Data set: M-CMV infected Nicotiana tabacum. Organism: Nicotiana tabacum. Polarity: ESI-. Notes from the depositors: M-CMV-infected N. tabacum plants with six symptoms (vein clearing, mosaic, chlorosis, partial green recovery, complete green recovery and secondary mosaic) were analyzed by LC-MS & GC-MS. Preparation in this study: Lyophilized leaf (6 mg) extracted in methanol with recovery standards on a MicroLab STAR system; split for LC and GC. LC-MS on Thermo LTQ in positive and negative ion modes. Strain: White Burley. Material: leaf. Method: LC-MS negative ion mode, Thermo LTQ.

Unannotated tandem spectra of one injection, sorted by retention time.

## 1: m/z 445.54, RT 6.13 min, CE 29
162.00|4
176.95|8
191.06|13
295.33|6
313.26|100
314.20|21
331.26|22
332.40|4
415.35|41
416.38|13
427.47|15
428.43|5

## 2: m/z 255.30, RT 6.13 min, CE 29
211.19|2
237.26|9
238.27|2
255.19|100

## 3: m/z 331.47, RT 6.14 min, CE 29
313.27|100
314.23|24
331.28|28

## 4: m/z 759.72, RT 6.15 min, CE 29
627.61|100
628.61|41

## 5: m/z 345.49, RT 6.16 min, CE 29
313.24|100
314.22|23
331.24|32
332.24|8

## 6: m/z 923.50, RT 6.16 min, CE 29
468.20|13
469.27|4
482.55|3
483.25|23
484.31|5
526.31|4
541.26|37
554.44|2
555.33|6
582.16|3
597.37|7
613.48|8
614.37|12
615.43|6
627.34|3
891.54|20
893.69|100
894.66|49

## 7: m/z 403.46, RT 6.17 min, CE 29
148.94|10
295.37|2
313.32|77
314.29|20
331.26|15
332.42|5
385.29|2
387.30|100
388.26|35

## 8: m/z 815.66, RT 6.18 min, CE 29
537.44|38
538.39|8
559.37|100
560.40|24

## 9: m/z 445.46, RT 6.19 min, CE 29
177.11|4
191.02|12
295.24|5
313.22|100
314.26|21
331.30|22
332.37|5
415.30|37
416.40|13
427.39|14
428.44|5

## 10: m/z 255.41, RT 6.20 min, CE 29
237.22|7
238.35|1
255.22|100

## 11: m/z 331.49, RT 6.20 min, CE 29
313.30|100
314.29|24
331.32|29

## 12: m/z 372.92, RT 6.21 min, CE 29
255.32|2
328.79|3
341.38|100
342.34|8
354.58|3
355.36|9
356.35|5
359.29|35
